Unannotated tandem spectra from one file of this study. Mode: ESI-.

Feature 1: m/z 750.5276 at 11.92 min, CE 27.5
Ion m/z	Relative intensity [%]
61.9882	82
78.9590	100
152.9957	87
282.2526	85
283.2619	93

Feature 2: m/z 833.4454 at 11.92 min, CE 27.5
Ion m/z	Relative intensity [%]
61.9883	25
78.9590	69
96.9694	11
152.9958	53
189.1283	15
223.0011	12
241.0115	35
283.2642	100
419.2565	8

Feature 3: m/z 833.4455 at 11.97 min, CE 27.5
Ion m/z	Relative intensity [%]
61.9883	81
78.9590	68
96.9696	15
152.9958	51
189.1281	11
207.1389	7
223.0010	15
233.1174	8
241.0118	39
251.1283	7
283.2643	100
419.2570	11

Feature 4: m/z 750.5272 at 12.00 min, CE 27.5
Ion m/z	Relative intensity [%]
61.9882	58
78.9589	100
152.9957	62
282.2519	70
283.2617	73

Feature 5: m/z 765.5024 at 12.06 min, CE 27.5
Ion m/z	Relative intensity [%]
61.9882	100
78.9591	26
115.0401	21
152.9951	14
283.2642	17

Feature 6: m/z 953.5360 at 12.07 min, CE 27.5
Ion m/z	Relative intensity [%]
78.9589	73
98.3349	62
241.0122	70
283.2642	100

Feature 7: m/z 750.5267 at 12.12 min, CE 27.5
Ion m/z	Relative intensity [%]
61.9882	100
152.9960	65

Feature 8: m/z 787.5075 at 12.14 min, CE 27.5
Ion m/z	Relative intensity [%]
61.9883	89
78.9590	84
152.9958	74
279.2327	100
280.2355	67

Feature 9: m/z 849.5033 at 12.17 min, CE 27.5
Ion m/z	Relative intensity [%]
61.9882	100
98.3342	50

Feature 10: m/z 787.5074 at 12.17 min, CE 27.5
Ion m/z	Relative intensity [%]
61.9881	89
78.9589	82
279.2328	100
283.2640	81

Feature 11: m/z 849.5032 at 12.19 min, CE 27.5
Ion m/z	Relative intensity [%]
61.9882	100
78.9588	68
98.3340	72

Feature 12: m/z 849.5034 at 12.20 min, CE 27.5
Ion m/z	Relative intensity [%]
61.9883	100
98.3355	70

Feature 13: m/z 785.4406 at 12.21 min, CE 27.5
Ion m/z	Relative intensity [%]
61.9883	100
78.9589	26
152.9962	32

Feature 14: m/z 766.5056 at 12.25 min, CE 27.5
Ion m/z	Relative intensity [%]
61.9883	100
78.9590	23
98.3366	14
152.9956	16

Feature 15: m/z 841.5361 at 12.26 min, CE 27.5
Ion m/z	Relative intensity [%]
61.9883	100
68.7988	6
98.3367	5

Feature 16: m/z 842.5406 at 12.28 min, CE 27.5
Ion m/z	Relative intensity [%]
61.9883	100
112.9855	11
152.9958	10
283.2637	13

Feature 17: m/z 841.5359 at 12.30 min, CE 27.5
Ion m/z	Relative intensity [%]
61.9883	100
78.9589	4
152.9955	4
283.2640	4

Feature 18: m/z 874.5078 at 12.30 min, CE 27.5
Ion m/z	Relative intensity [%]
61.9881	98
98.3368	93
283.2639	100

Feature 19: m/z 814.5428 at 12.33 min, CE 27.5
Ion m/z	Relative intensity [%]
61.9883	100
78.9590	25
152.9958	19
283.2644	19
284.2670	15

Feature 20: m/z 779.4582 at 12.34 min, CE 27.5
Ion m/z	Relative intensity [%]
61.9883	100
78.9590	14
152.9959	8
283.2643	10
284.2674	6

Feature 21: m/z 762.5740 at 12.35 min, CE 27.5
Ion m/z	Relative intensity [%]
61.9883	100
78.9591	36
152.9960	32
283.2640	45

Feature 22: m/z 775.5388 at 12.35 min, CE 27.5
Ion m/z	Relative intensity [%]
61.9882	65
78.9590	71
152.9957	81
283.2642	100
307.2636	43
308.2689	45

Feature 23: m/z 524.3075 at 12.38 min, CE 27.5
Ion m/z	Relative intensity [%]
61.9883	42
78.9590	43
152.9960	100

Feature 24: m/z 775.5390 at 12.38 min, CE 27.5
Ion m/z	Relative intensity [%]
61.9882	100
78.9589	90
152.9961	64
283.2645	68

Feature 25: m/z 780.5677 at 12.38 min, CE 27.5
Ion m/z	Relative intensity [%]
61.9883	100
78.9590	11
152.9956	8
283.2644	8

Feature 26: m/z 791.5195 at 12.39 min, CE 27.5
Ion m/z	Relative intensity [%]
61.9883	100

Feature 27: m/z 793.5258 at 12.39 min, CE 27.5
Ion m/z	Relative intensity [%]
61.9883	100
78.9590	14
152.9959	13
283.2660	17

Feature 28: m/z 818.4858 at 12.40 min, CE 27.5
Ion m/z	Relative intensity [%]
61.9883	100
78.9590	56
152.9958	59
241.0117	17
283.2640	76

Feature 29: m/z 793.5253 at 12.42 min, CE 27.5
Ion m/z	Relative intensity [%]
61.9883	100
78.9590	15
152.9957	14
283.2638	18

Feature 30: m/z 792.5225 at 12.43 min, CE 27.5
Ion m/z	Relative intensity [%]
61.9883	100

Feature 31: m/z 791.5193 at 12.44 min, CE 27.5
Ion m/z	Relative intensity [%]
61.9883	100
68.8501	5
78.9589	4

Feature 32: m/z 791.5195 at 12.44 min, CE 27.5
Ion m/z	Relative intensity [%]
61.9883	100
78.9591	3
152.9959	4

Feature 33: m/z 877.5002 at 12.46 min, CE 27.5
Ion m/z	Relative intensity [%]
61.9883	100
146.9661	81

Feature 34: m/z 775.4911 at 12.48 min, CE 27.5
Ion m/z	Relative intensity [%]
61.9883	100
78.9590	61
152.9959	60
227.2017	29
279.2328	83
280.2362	47
281.2474	34
283.2639	100

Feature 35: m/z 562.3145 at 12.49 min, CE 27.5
Ion m/z	Relative intensity [%]
78.9589	42
101.0241	36
141.0557	100
152.9952	38
171.1023	35
211.1340	35
241.2170	80

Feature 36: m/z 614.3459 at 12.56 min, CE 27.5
Ion m/z	Relative intensity [%]
61.9883	52
78.9590	51
155.0713	100
279.2329	55

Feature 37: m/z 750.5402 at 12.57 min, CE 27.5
Ion m/z	Relative intensity [%]
61.9883	100
78.9590	8
152.9958	6
283.2645	7

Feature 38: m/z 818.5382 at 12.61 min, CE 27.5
Ion m/z	Relative intensity [%]
61.9883	100
78.9590	6
152.9960	4
283.2639	7

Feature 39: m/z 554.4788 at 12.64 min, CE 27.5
Ion m/z	Relative intensity [%]
61.9881	54
98.3353	46
115.0400	100
171.1027	61

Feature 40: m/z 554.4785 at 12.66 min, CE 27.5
Ion m/z	Relative intensity [%]
61.9883	38
98.3357	37
115.0401	100
171.1024	41

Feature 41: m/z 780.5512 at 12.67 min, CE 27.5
Ion m/z	Relative intensity [%]
61.9883	100
68.9173	4
78.9590	10
152.9955	4
197.1178	4
279.2327	5
283.2640	4

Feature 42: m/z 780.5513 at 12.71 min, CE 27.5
Ion m/z	Relative intensity [%]
61.9883	100
78.9590	11
197.1180	5
279.2320	5
283.2642	5

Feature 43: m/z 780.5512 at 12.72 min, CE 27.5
Ion m/z	Relative intensity [%]
61.9883	100
68.8581	6
78.9590	9
283.2645	4

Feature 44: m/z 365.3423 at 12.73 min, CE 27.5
Ion m/z	Relative intensity [%]
68.8600	9
365.3422	100

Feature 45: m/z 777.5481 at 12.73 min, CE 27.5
Ion m/z	Relative intensity [%]
61.9883	100
78.9590	11
152.9958	8
283.2642	9
284.2682	5

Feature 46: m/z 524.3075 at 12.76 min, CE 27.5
Ion m/z	Relative intensity [%]
61.9883	100
78.9590	5
115.0401	4
152.9959	9

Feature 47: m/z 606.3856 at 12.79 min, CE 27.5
Ion m/z	Relative intensity [%]
61.9882	100
171.1024	64
255.2323	73

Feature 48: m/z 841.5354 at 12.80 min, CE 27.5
Ion m/z	Relative intensity [%]
61.9883	100

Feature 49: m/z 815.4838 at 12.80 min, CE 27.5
Ion m/z	Relative intensity [%]
61.9883	100
98.3355	12

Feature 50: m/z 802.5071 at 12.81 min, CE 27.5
Ion m/z	Relative intensity [%]
61.9883	100
68.8043	44

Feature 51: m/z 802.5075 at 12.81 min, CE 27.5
Ion m/z	Relative intensity [%]
61.9883	100
279.2324	43

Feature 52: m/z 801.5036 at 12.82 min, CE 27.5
Ion m/z	Relative intensity [%]
61.9883	100
279.2324	31

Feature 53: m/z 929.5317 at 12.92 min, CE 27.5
Ion m/z	Relative intensity [%]
68.8335	20
98.3330	20
146.9659	100

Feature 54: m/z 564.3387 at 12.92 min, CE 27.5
Ion m/z	Relative intensity [%]
61.9883	100
68.8275	19
129.0555	20
171.1026	22

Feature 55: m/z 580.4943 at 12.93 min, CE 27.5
Ion m/z	Relative intensity [%]
68.7836	66
98.3339	47
125.0971	49
171.1026	100

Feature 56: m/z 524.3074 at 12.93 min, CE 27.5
Ion m/z	Relative intensity [%]
61.9883	100
78.9590	7
98.3355	7
152.9958	13

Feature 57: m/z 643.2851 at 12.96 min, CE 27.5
Ion m/z	Relative intensity [%]
61.9882	100
69.0312	29

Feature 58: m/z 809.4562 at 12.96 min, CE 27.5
Ion m/z	Relative intensity [%]
61.9883	100
78.9591	11
152.9961	13
283.2639	23

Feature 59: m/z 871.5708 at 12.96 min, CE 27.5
Ion m/z	Relative intensity [%]
61.9883	100
69.0258	24

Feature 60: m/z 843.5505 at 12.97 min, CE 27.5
Ion m/z	Relative intensity [%]
61.9883	100

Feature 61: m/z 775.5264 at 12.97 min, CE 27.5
Ion m/z	Relative intensity [%]
61.9883	100
78.9590	5
152.9962	7
283.2650	12

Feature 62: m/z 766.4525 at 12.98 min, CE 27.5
Ion m/z	Relative intensity [%]
61.9882	100
78.9588	42
109.0658	65
279.2326	40
283.2644	42

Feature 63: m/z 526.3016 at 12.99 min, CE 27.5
Ion m/z	Relative intensity [%]
61.9883	100
98.3366	12
155.0715	12
